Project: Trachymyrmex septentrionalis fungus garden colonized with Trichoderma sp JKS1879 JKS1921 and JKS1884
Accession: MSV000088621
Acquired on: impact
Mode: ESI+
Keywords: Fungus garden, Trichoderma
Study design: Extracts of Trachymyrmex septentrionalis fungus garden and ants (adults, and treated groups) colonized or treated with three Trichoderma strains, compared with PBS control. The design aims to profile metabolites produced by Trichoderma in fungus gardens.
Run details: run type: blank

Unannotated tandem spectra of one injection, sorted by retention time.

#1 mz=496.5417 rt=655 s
```
(494.5624,9)
(426.2700,7)
(405.0984,6)
(393.0042,5)
(339.4023,6)
(338.3797,10)
(326.8230,6)
(310.8147,6)
(301.3313,26)
(300.3236,100)
(282.3153,10)
(241.0093,6)
(191.0298,5)
(187.0292,6)
(184.8840,5)
(158.9666,8)
(119.9663,6)
(111.0460,7)
```

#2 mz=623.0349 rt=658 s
```
(623.0323,83)
(558.0157,31)
(540.0041,100)
(478.9831,14)
(477.9878,54)
(475.9885,42)
(455.9915,25)
(415.9677,14)
(413.9801,25)
(393.9687,28)
(373.9632,11)
(351.9594,21)
(333.0055,11)
(331.9593,19)
(291.9381,12)
(289.9427,26)
(288.1200,10)
(287.9475,12)
```

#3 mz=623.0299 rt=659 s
```
(623.0361,82)
(558.0170,40)
(541.0211,18)
(540.0048,100)
(477.9915,56)
(475.9926,33)
(455.9866,44)
(416.9778,12)
(413.9748,23)
(395.9664,12)
(393.9713,30)
(333.9530,13)
(331.9590,14)
(309.9576,15)
(289.9453,22)
(287.9437,12)
(254.9295,12)
(125.9915,13)
```

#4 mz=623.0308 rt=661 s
```
(623.0245,89)
(621.4135,12)
(558.0241,22)
(541.0092,8)
(540.0037,100)
(477.9954,29)
(475.9935,30)
(455.9873,22)
(416.9602,8)
(413.9833,11)
(393.9689,20)
(353.9500,8)
(351.9599,11)
(331.9618,16)
(290.9304,8)
(269.9489,8)
(245.9348,9)
(212.9134,9)
```

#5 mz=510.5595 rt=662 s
```
(508.5757,8)
(463.2523,5)
(359.2042,4)
(358.3933,6)
(357.3922,39)
(356.9806,4)
(356.3896,100)
(339.3844,11)
(338.3845,9)
(323.1851,4)
(305.1418,4)
(300.3246,6)
(255.2770,4)
(223.0769,4)
(212.2357,4)
(188.0465,4)
(176.0679,4)
(132.9920,4)
```

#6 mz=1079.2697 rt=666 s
```
(1079.2628,77)
(1077.2699,100)
(447.1217,19)
(431.0794,20)
(429.0876,23)
(373.0970,20)
(371.1013,26)
(363.0142,23)
(360.0295,22)
(359.0307,36)
(358.0668,30)
(357.0681,56)
(356.0718,36)
(355.0729,48)
(301.0586,18)
(300.0620,23)
(299.0646,45)
(167.0550,21)
```

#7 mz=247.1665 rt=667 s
```
(189.1057,6)
(187.0919,5)
(166.1127,5)
(165.1141,16)
(151.9903,6)
(148.0817,13)
(145.0734,6)
(125.0796,5)
(124.0881,100)
(121.9795,11)
(106.0712,6)
```

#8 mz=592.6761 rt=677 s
```
(592.6730,100)
(590.6648,28)
(507.3889,6)
(355.1471,5)
(328.3795,6)
(320.0545,5)
(319.1280,6)
(305.1993,7)
(285.3365,7)
(181.0829,5)
(139.0309,6)
(137.0931,6)
```

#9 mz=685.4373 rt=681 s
```
(685.4354,100)
(429.2904,4)
(402.1897,5)
(355.0891,4)
(333.0180,4)
(299.0626,6)
(253.0878,5)
(240.9804,4)
(226.9099,4)
(226.7715,4)
(204.0641,6)
(193.0223,5)
(189.0276,4)
(175.0339,5)
(97.1058,6)
```

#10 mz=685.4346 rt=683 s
```
(685.4355,100)
(683.6028,4)
(555.4980,5)
(509.2453,5)
(481.2045,4)
(386.1688,4)
(379.2338,5)
(359.0300,7)
(343.2030,5)
(341.0285,4)
(331.0961,4)
(329.1726,5)
(305.0636,4)
(286.0030,4)
(253.0992,4)
(195.1191,4)
(186.9931,4)
(159.0381,4)
```

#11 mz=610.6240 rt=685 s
```
(608.6807,7)
(607.6542,13)
(566.5737,6)
(565.5662,16)
(339.0638,4)
(328.3331,6)
(327.3347,30)
(324.3313,6)
(311.3134,12)
(310.3110,89)
(309.3200,26)
(300.3083,12)
(299.3015,38)
(283.2868,23)
(282.2767,100)
(281.2955,29)
(251.1024,5)
(215.0848,4)
```

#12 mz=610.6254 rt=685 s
```
(608.6645,13)
(607.6509,8)
(566.5580,6)
(565.5920,5)
(565.5582,6)
(327.3356,47)
(323.3339,5)
(312.3167,7)
(311.3137,18)
(310.3100,99)
(309.3232,28)
(300.3058,6)
(299.3050,19)
(283.2825,18)
(282.2773,100)
(281.2982,19)
(143.9804,5)
(132.9859,6)
```

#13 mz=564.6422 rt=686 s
```
(564.6411,100)
(562.6277,3)
(340.3971,2)
(328.3371,3)
(327.3386,8)
(312.3601,3)
(312.3181,2)
(311.3134,14)
(310.3092,59)
(309.3262,10)
(300.3067,3)
(299.3025,15)
(284.3324,2)
(283.2801,14)
(282.2792,72)
(281.2964,13)
(256.2940,2)
```

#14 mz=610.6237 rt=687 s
```
(608.6754,11)
(607.6608,4)
(566.5660,6)
(565.5579,12)
(328.3448,5)
(327.3347,30)
(312.3165,5)
(311.3151,22)
(310.3089,100)
(309.3242,28)
(300.3161,10)
(299.3048,42)
(299.2460,4)
(283.2816,19)
(282.2806,92)
(282.2374,4)
(281.2963,25)
(205.0534,4)
```

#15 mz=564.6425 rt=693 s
```
(564.6420,100)
(562.6258,1)
(561.3823,2)
(561.3358,1)
(376.2989,1)
(327.3296,2)
(312.3616,1)
(311.3155,2)
(310.3127,8)
(299.3026,2)
(284.3304,2)
(283.2796,1)
(282.2782,12)
(281.2910,2)
(273.1113,1)
(256.3015,1)
(233.0749,1)
(209.0681,1)
```

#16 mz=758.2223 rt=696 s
```
(503.1100,10)
(429.0894,19)
(416.0324,10)
(415.0338,34)
(360.0286,24)
(359.0266,66)
(356.0666,11)
(355.0684,35)
(301.0570,14)
(300.0623,24)
(299.0612,100)
(285.0093,13)
(281.0547,11)
(240.0962,19)
(239.0956,47)
(225.0436,29)
(167.0571,52)
(149.0423,12)
```

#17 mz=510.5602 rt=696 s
```
(508.5745,8)
(428.9640,4)
(357.3852,15)
(356.3868,100)
(356.3401,8)
(340.3876,6)
(338.3759,18)
(301.3167,6)
(300.3252,4)
(287.1782,4)
(272.2855,6)
(256.2624,6)
(255.2888,4)
(249.0358,4)
(189.9746,4)
(176.0634,4)
(156.1797,5)
(131.0099,4)
```

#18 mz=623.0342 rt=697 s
```
(623.0310,61)
(621.4187,12)
(558.0129,44)
(541.0198,20)
(540.9830,13)
(540.0073,100)
(477.9972,47)
(475.9964,16)
(457.9846,15)
(455.9814,28)
(415.9655,11)
(413.9987,16)
(393.9677,26)
(351.9759,11)
(331.9547,17)
(267.9425,12)
(247.9372,12)
(158.9692,16)
```

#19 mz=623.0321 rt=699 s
```
(623.0322,100)
(621.4186,9)
(558.0181,36)
(541.0400,11)
(540.0052,86)
(478.9911,14)
(477.9857,35)
(476.0065,11)
(455.9825,27)
(415.9684,10)
(413.9762,17)
(393.9711,14)
(353.9501,17)
(292.9330,12)
(289.9412,19)
(245.9333,12)
(204.9747,10)
(125.9910,8)
```

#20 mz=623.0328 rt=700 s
```
(623.0379,92)
(621.4052,17)
(558.0192,43)
(541.0140,14)
(540.0013,100)
(477.9881,37)
(475.9925,29)
(455.9916,31)
(415.9685,19)
(413.9789,27)
(394.9559,14)
(393.9652,32)
(353.9519,25)
(351.9612,25)
(334.9571,13)
(331.9536,31)
(289.9488,15)
(188.0158,12)
```

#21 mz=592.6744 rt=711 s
```
(592.6723,100)
(590.6710,14)
(590.6357,5)
(551.0959,6)
(480.9249,5)
(403.2405,5)
(353.0042,7)
(351.1370,6)
(339.3248,5)
(327.3137,6)
(298.2917,7)
(288.1200,8)
(284.3243,9)
(283.2594,7)
(250.1909,5)
(242.9799,6)
(221.0442,5)
(132.9687,9)
```

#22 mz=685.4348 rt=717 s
```
(685.4308,100)
(618.9908,7)
(615.5270,6)
(497.2645,7)
(431.0026,6)
(405.9767,8)
(378.2680,5)
(368.0514,7)
(359.0184,7)
(293.1312,6)
(293.0410,6)
(271.0900,6)
(253.1545,6)
(237.1077,5)
(225.0285,7)
(127.0783,6)
```

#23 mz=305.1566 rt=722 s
```
(305.1581,100)
(289.1490,4)
(230.1139,5)
(214.9905,5)
(212.2380,8)
(199.0455,5)
(115.9696,8)
(95.0893,5)
```

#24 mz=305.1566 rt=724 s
```
(305.1573,100)
(303.1502,10)
(251.9084,3)
(248.0544,3)
(215.0555,3)
(212.2392,4)
(194.1560,3)
(172.0342,3)
(154.1251,4)
(148.1114,3)
(110.0643,5)
```

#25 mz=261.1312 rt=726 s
```
(261.1315,100)
(218.1800,7)
(205.1147,6)
(203.1355,5)
(194.0457,6)
(187.1222,7)
(184.1012,12)
(148.0924,5)
(148.0528,7)
(143.0415,6)
```

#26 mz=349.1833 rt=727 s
```
(349.1845,100)
(347.1909,5)
(347.1588,6)
(204.9945,5)
(180.1102,6)
(139.0768,4)
```

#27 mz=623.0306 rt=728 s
```
(623.0295,97)
(558.0173,35)
(541.0106,15)
(540.0068,100)
(477.9871,44)
(475.9930,29)
(455.9886,31)
(415.9729,22)
(413.9738,13)
(393.9732,29)
(373.9665,8)
(351.9565,10)
(349.9672,7)
(331.9527,13)
(289.9413,14)
(287.9481,11)
(269.9376,10)
(247.9305,7)
```

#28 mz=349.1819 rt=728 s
```
(349.1809,100)
(347.1696,15)
(316.0823,5)
(250.0794,6)
(240.1068,4)
(184.8900,4)
(175.1073,5)
(115.9662,5)
(107.0734,6)
(101.0606,6)
```

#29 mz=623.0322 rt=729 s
```
(623.0312,99)
(558.0175,38)
(541.0089,10)
(540.0071,100)
(478.9863,7)
(477.9897,41)
(475.9945,19)
(457.9850,8)
(455.9872,27)
(415.9701,14)
(413.9751,15)
(395.9678,7)
(393.9700,22)
(351.9613,9)
(333.9506,10)
(331.9526,11)
(289.9428,8)
(287.9454,8)
```

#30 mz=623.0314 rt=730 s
```
(623.0309,97)
(558.0176,34)
(541.0098,10)
(540.0058,100)
(477.9886,36)
(475.9930,22)
(457.9872,8)
(455.9856,15)
(415.9720,13)
(413.9780,13)
(393.9696,18)
(373.9614,6)
(351.9592,9)
(349.9624,5)
(331.9525,12)
(291.9396,5)
(290.9271,6)
(289.9403,8)
```

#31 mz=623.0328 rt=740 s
```
(623.0324,84)
(558.0168,35)
(541.0093,12)
(540.0063,100)
(478.9867,6)
(477.9891,37)
(475.9941,20)
(457.9792,6)
(455.9892,21)
(415.9699,13)
(413.9770,14)
(395.9658,6)
(393.9704,27)
(351.9602,7)
(331.9533,13)
(329.9565,5)
(289.9452,7)
(287.9483,6)
```

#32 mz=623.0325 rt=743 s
```
(623.0322,95)
(558.0157,33)
(541.0098,15)
(540.0057,100)
(477.9892,40)
(475.9940,21)
(457.9825,6)
(455.9870,21)
(415.9716,16)
(413.9767,15)
(395.9691,5)
(393.9705,26)
(353.9550,5)
(351.9615,10)
(331.9547,11)
(289.9439,6)
(287.9477,6)
(125.9939,5)
```

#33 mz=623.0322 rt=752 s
```
(623.0323,94)
(558.0167,33)
(541.0096,13)
(540.0054,100)
(478.9891,5)
(477.9895,39)
(475.9932,23)
(457.9839,7)
(455.9873,21)
(415.9728,14)
(413.9765,15)
(393.9699,21)
(353.9552,5)
(351.9601,9)
(331.9532,12)
(291.9374,5)
(289.9432,7)
(269.9391,5)
```

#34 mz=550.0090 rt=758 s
```
(545.9697,6)
(510.9947,8)
(508.9829,18)
(453.9646,7)
(344.8690,6)
(280.8864,7)
(266.9066,8)
(247.9437,7)
(202.9628,11)
(166.9431,6)
(166.0331,9)
(151.9798,23)
(149.9863,6)
(135.9662,8)
(133.9723,100)
(116.9642,13)
(115.9627,38)
(95.0145,8)
```

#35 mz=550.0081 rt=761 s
```
(545.9594,8)
(508.9820,22)
(508.8036,9)
(494.0150,13)
(491.3684,8)
(477.9639,12)
(469.1495,9)
(453.9456,11)
(424.9731,8)
(250.9407,11)
(151.9816,47)
(150.9819,8)
(133.9718,100)
(131.9765,19)
(117.9637,11)
(115.9598,41)
(113.9663,13)
(95.0134,10)
```

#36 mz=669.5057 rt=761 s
```
(659.9788,4)
(648.9857,9)
(629.6787,4)
(624.0404,3)
(623.0337,22)
(622.0295,100)
(618.9731,2)
(606.3239,3)
(603.0350,4)
(602.0187,13)
(595.8264,2)
(585.1624,3)
(562.7174,3)
(540.0005,10)
(477.9874,3)
(415.9765,3)
(266.9099,3)
(207.9510,2)
```

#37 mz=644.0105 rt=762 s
```
(644.0139,100)
(640.9813,7)
(637.9575,6)
(622.0428,7)
(619.9691,9)
(617.9959,6)
(603.0320,8)
(602.0234,94)
(540.0064,7)
(529.7962,7)
(520.0066,6)
(517.9984,20)
(491.0540,6)
(372.2422,7)
(250.9411,8)
(247.9929,7)
(171.0515,6)
(125.9952,6)
```

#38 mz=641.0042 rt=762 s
```
(641.0131,16)
(637.9603,10)
(622.0443,26)
(603.0199,34)
(602.0228,100)
(601.9213,8)
(592.7591,7)
(588.6751,7)
(561.8251,8)
(539.9979,7)
(518.0069,6)
(516.4161,7)
(492.8353,13)
(489.0775,6)
(399.9405,9)
(394.2234,8)
(250.9410,8)
(123.9591,7)
```

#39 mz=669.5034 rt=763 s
```
(653.9451,3)
(624.0500,4)
(623.0334,20)
(622.4333,3)
(622.0305,100)
(621.9337,2)
(602.0208,14)
(582.0190,5)
(548.8718,2)
(540.6834,2)
(539.9968,11)
(521.0039,2)
(520.0014,2)
(517.9932,2)
(506.3435,2)
(451.8541,2)
(354.9332,2)
(331.9727,2)
```

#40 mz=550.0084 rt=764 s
```
(508.9785,12)
(494.0120,11)
(462.9728,9)
(434.9529,9)
(411.8426,7)
(407.8239,8)
(333.7875,7)
(325.8841,7)
(316.9469,7)
(251.9494,8)
(151.9830,66)
(149.9893,14)
(133.9714,100)
(132.9773,16)
(131.9794,23)
(129.9773,7)
(115.9627,16)
(113.9648,15)
```

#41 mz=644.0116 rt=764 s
```
(644.0140,100)
(639.9687,9)
(622.0329,9)
(604.0314,10)
(603.0272,15)
(602.0223,54)
(582.0121,20)
(563.0053,7)
(562.0034,7)
(542.0056,9)
(540.0078,13)
(518.7346,7)
(466.2798,7)
(408.8515,8)
(246.9812,6)
(243.9451,7)
(224.9289,6)
(116.9999,6)
```

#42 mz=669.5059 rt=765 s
```
(648.9865,5)
(640.9876,3)
(623.0292,16)
(622.0293,100)
(621.9623,6)
(602.0274,14)
(541.0145,2)
(540.0043,7)
```

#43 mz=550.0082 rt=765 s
```
(527.0040,13)
(519.5041,14)
(510.4933,12)
(508.9691,16)
(424.4854,10)
(390.7774,10)
(330.3401,10)
(250.9399,10)
(202.9610,32)
(166.9417,10)
(152.9885,13)
(151.9824,81)
(134.9798,10)
(133.9707,100)
(131.9742,28)
(119.9617,12)
(115.9624,43)
(113.9623,11)
```

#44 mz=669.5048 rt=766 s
```
(657.9676,2)
(649.4905,2)
(648.9747,3)
(647.9749,3)
(641.5052,3)
(638.9704,3)
(624.0286,5)
(623.0331,18)
(622.0264,100)
(602.0171,13)
(591.8044,2)
(582.0267,5)
(541.0007,3)
(540.0095,12)
(520.0057,4)
(477.9841,2)
(462.8938,2)
```

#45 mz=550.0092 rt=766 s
```
(526.9926,8)
(508.9811,10)
(494.0049,9)
(461.9703,8)
(454.4865,7)
(453.9395,11)
(397.9734,8)
(397.1889,7)
(312.9661,6)
(202.9619,21)
(151.9824,82)
(150.9854,11)
(135.9727,7)
(133.9701,100)
(131.9743,21)
(115.9631,30)
(113.9643,8)
(95.0144,15)
```

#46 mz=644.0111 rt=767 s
```
(644.0169,100)
(626.2627,6)
(623.1448,6)
(602.0265,38)
(601.9627,7)
(583.0190,7)
(582.0116,8)
(542.0161,8)
(538.0048,6)
(518.0010,7)
(473.7945,7)
(448.9584,6)
(393.9666,7)
(356.9144,6)
(314.9308,6)
(288.9226,7)
(266.9069,6)
(204.9762,6)
```

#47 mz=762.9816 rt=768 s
```
(739.9572,64)
(738.9680,9)
(721.9710,45)
(720.9922,10)
(711.9716,9)
(705.9865,12)
(696.9680,12)
(695.9756,100)
(677.9707,66)
(675.9626,11)
(637.9216,10)
(622.0288,14)
(603.0234,14)
(602.0164,44)
(564.0239,11)
(540.0004,35)
(477.9916,15)
(140.0700,9)
```

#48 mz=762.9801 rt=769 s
```
(740.9677,11)
(739.9603,69)
(738.9822,9)
(722.9630,13)
(721.9591,58)
(705.9855,9)
(696.9743,11)
(695.9801,100)
(693.9701,23)
(678.9590,18)
(677.9695,71)
(622.0232,13)
(603.0240,12)
(602.0227,47)
(582.0096,9)
(540.0065,38)
(519.9937,16)
(477.9952,8)
```

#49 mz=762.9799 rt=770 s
```
(740.9794,12)
(739.9598,57)
(721.9528,64)
(720.9579,10)
(719.9750,11)
(711.9656,20)
(697.9724,10)
(696.9724,15)
(695.9711,100)
(693.9691,13)
(678.9581,12)
(677.9622,69)
(622.0228,11)
(602.0228,65)
(540.0009,38)
(502.0171,12)
(478.9781,9)
(477.9840,18)
```

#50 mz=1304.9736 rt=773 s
```
(915.6910,5)
(886.2549,8)
(779.8285,6)
(713.9592,9)
(711.9730,8)
(703.9553,44)
(703.7033,5)
(702.9632,18)
(701.9637,100)
(701.8835,6)
(685.9577,17)
(684.9614,5)
(683.9491,13)
(657.5527,5)
(624.0553,7)
(623.0490,9)
(622.0319,44)
(261.1175,6)
```

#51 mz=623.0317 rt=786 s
```
(623.0323,97)
(558.0173,36)
(541.0077,12)
(540.0056,100)
(478.9863,5)
(477.9885,43)
(475.9937,22)
(457.9824,6)
(455.9865,21)
(415.9723,15)
(413.9761,15)
(395.9660,4)
(393.9707,23)
(353.9550,5)
(351.9594,9)
(331.9541,12)
(291.9396,4)
(289.9428,7)
```

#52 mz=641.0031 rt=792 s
```
(641.0048,29)
(637.9901,12)
(622.0286,20)
(603.0314,24)
(602.0196,100)
(596.8488,9)
(582.0310,12)
(582.0029,8)
(569.9293,9)
(497.1502,8)
(483.8150,9)
(479.9836,8)
(462.6616,10)
(393.9772,10)
(364.1802,9)
(360.3860,8)
(335.8775,9)
(269.1255,8)
```

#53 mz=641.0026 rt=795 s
```
(637.9910,6)
(603.0358,16)
(602.0208,100)
(591.9758,6)
(541.9907,9)
(538.0016,10)
(371.1594,7)
(294.8705,8)
```

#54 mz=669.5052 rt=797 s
```
(641.4969,3)
(639.0253,4)
(629.0032,3)
(624.0331,3)
(623.0239,18)
(622.0291,100)
(602.0175,12)
(601.9703,4)
(576.6910,2)
(542.0063,2)
(541.0195,3)
(540.0176,8)
(98.9869,3)
```

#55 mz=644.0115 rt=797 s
```
(644.0115,100)
(641.9719,5)
(619.9644,6)
(603.0195,7)
(602.0150,50)
(595.4690,6)
(582.0264,14)
(562.0055,8)
(540.0063,6)
(521.0035,6)
(477.9748,6)
(459.9763,6)
(455.9922,11)
(377.9417,6)
(371.9682,7)
(350.9686,5)
(210.9001,5)
(175.1586,7)
```

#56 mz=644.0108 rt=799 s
```
(644.0098,100)
(602.0200,44)
(542.0013,6)
(518.0014,10)
(455.9709,6)
(410.9583,6)
(394.9660,5)
(393.9772,5)
(389.9178,5)
(378.9169,4)
(360.8523,5)
(273.9368,5)
(219.0656,5)
(205.9578,6)
(134.0143,5)
```

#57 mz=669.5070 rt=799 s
```
(640.9966,3)
(628.9788,3)
(626.0556,3)
(624.0225,5)
(623.0334,34)
(622.0294,100)
(602.0243,16)
(558.0265,4)
(541.0042,3)
(539.9919,14)
(517.9975,3)
(379.0406,4)
```

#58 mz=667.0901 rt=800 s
```
(624.0388,2)
(623.0295,20)
(622.0282,100)
(615.9169,3)
(602.0249,11)
(539.9995,16)
(523.2147,2)
(478.0157,4)
(477.9832,3)
(476.0008,3)
(473.2610,3)
(415.9722,2)
(413.9705,3)
(393.9911,2)
(354.9316,2)
(291.9350,3)
(244.9178,3)
(168.0596,3)
```

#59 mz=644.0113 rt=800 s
```
(644.0123,100)
(640.0062,6)
(617.9617,9)
(603.0359,11)
(602.0272,62)
(601.9330,7)
(582.0288,9)
(518.0088,5)
(455.9871,11)
(352.9560,6)
(329.9958,7)
(289.9400,7)
(226.9825,7)
(159.9672,7)
```

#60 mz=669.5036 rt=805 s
```
(649.0114,3)
(624.0508,5)
(623.2500,3)
(623.0317,15)
(622.0303,100)
(603.0295,4)
(602.0205,14)
(582.0317,3)
(540.0095,13)
(532.8325,4)
(477.9849,5)
(394.9520,4)
(334.9318,3)
(332.9358,3)
(318.9082,4)
```

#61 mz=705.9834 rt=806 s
```
(705.9781,40)
(685.9646,8)
(677.9821,5)
(645.0634,5)
(645.0098,12)
(644.0117,100)
(622.0370,18)
(603.0403,5)
(602.0278,43)
(519.9814,5)
(514.9256,5)
(394.9688,5)
(320.8071,5)
(318.8930,6)
(274.9634,5)
(265.9231,5)
(235.0831,6)
(182.9675,5)
```

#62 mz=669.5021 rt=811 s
```
(657.9836,3)
(624.0463,5)
(623.0240,13)
(622.0308,100)
(603.0082,3)
(602.0255,7)
(567.9612,3)
(558.0200,6)
(540.0065,12)
(522.9431,4)
(519.9890,6)
(499.7771,4)
(415.9365,3)
```

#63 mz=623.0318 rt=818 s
```
(623.0322,99)
(558.0168,37)
(541.0078,12)
(540.0051,100)
(477.9892,40)
(475.9926,23)
(457.9840,7)
(455.9867,22)
(415.9714,14)
(413.9763,15)
(393.9698,24)
(353.9544,5)
(351.9599,8)
(333.9490,5)
(331.9527,13)
(291.9393,5)
(289.9422,8)
(287.9479,5)
```

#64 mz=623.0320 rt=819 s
```
(623.0315,91)
(558.0158,35)
(541.0095,12)
(540.0052,100)
(478.9892,5)
(477.9882,40)
(475.9939,25)
(457.9807,7)
(455.9858,21)
(415.9709,16)
(413.9760,17)
(393.9693,23)
(373.9633,5)
(351.9587,9)
(331.9523,11)
(290.9276,5)
(289.9411,6)
(287.9472,5)
```

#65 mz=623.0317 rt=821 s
```
(623.0320,91)
(558.0169,32)
(541.0093,13)
(540.0054,100)
(478.9889,5)
(477.9883,37)
(475.9932,21)
(457.9842,6)
(455.9873,19)
(415.9709,15)
(413.9757,15)
(393.9702,23)
(353.9560,4)
(351.9588,9)
(331.9540,12)
(291.9393,5)
(289.9439,6)
(287.9474,4)
```

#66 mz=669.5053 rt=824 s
```
(624.1859,4)
(624.0175,7)
(623.0423,16)
(622.0280,100)
(602.0320,7)
(601.9660,5)
(590.2384,4)
(558.0142,8)
(541.0057,5)
(540.0009,30)
(477.9844,7)
(413.9893,5)
(357.1838,4)
(312.9992,5)
(311.9481,8)
(290.9419,5)
(253.9505,5)
```

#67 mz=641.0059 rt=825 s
```
(641.0090,12)
(637.9919,10)
(619.9587,5)
(604.0218,5)
(603.0142,15)
(602.0251,100)
(601.9163,6)
(601.7943,6)
(582.0030,8)
(539.9964,5)
(538.0447,5)
(371.9803,6)
(368.8884,5)
(290.9271,5)
(270.9663,7)
(250.9085,6)
(238.9765,6)
(121.0623,6)
```

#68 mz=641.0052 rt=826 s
```
(641.0019,10)
(637.9888,6)
(622.0245,6)
(603.0179,19)
(602.0237,100)
(562.0074,9)
(540.0013,17)
(538.0009,10)
(518.0016,13)
(490.8441,7)
(419.7829,7)
(395.9826,8)
(393.9496,6)
(348.9329,7)
```

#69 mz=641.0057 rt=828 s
```
(641.0073,9)
(622.0319,6)
(617.9855,5)
(603.0274,15)
(602.0271,100)
(591.9640,5)
(582.0132,6)
(539.9999,12)
(538.0217,6)
(360.9908,5)
(340.9854,5)
(271.0837,5)
(220.1241,4)
```

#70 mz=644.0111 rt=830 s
```
(644.0133,100)
(639.9673,12)
(638.9902,11)
(602.0197,71)
(601.8997,9)
(565.1280,8)
(562.0193,8)
(541.9917,7)
(538.0217,6)
(517.9986,8)
(501.9960,11)
(499.0461,7)
(432.9713,8)
(391.9717,10)
(350.0031,7)
(330.8745,6)
(306.9376,6)
(211.0910,6)
```

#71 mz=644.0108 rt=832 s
```
(644.0098,100)
(637.9662,7)
(622.0282,7)
(603.0129,11)
(602.0215,68)
(582.0068,15)
(563.0037,7)
(499.8418,8)
(477.9965,8)
(459.9755,9)
(454.8796,7)
(435.9680,7)
(371.9747,13)
(349.9233,8)
(324.9099,7)
(271.9656,7)
(173.0400,7)
(166.0091,7)
```

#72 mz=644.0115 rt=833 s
```
(644.0060,100)
(641.5074,7)
(639.9683,10)
(637.9529,9)
(604.0276,7)
(603.0193,9)
(602.0282,59)
(582.0204,6)
(477.9750,7)
(475.7798,6)
(455.9872,8)
(394.9491,8)
(346.1837,6)
(346.0174,6)
(334.9453,6)
(318.0941,7)
(316.9313,8)
(268.9799,6)
```

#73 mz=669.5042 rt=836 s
```
(648.9733,3)
(641.5027,4)
(638.9853,3)
(630.5042,4)
(624.0261,6)
(623.0289,13)
(622.9205,3)
(622.0284,100)
(621.9492,6)
(621.7301,3)
(602.0309,14)
(580.4692,3)
(540.0114,6)
(514.7208,3)
(504.2302,4)
(477.9785,4)
(348.9518,4)
(333.9364,3)
```

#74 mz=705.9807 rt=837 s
```
(705.9771,29)
(703.9752,5)
(685.9761,8)
(665.9766,6)
(645.0073,11)
(644.0110,100)
(622.0719,5)
(622.0224,6)
(603.0410,6)
(602.0261,35)
(599.9502,4)
(582.0161,11)
(538.8663,4)
(491.4001,5)
(431.7716,5)
(424.8095,5)
(338.8330,4)
(102.9734,4)
```

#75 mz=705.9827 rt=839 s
```
(705.9819,52)
(703.9923,8)
(685.9795,13)
(677.9851,9)
(657.9705,6)
(645.0157,21)
(644.0092,100)
(622.0307,19)
(604.0901,6)
(603.0198,6)
(602.0269,31)
(601.9575,6)
(584.9935,6)
(582.0066,14)
(539.9957,8)
(518.0041,8)
(489.0510,7)
(145.0370,8)
```

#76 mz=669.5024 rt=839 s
```
(628.9785,5)
(623.0305,17)
(622.0286,100)
(621.9684,12)
(621.5910,4)
(602.0611,3)
(602.0157,12)
(540.0006,7)
(496.9846,4)
(443.0432,4)
(415.9889,3)
(292.9321,4)
(289.1044,4)
```

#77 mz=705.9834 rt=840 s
```
(705.9839,57)
(686.9689,7)
(665.9365,6)
(645.0282,12)
(645.0069,11)
(644.0062,100)
(622.0356,20)
(603.0368,9)
(602.0274,40)
(582.0196,14)
(542.9955,6)
(518.0068,7)
(455.9987,8)
(373.9633,7)
(352.9284,7)
(295.0014,7)
(222.8881,6)
(188.0477,5)
```
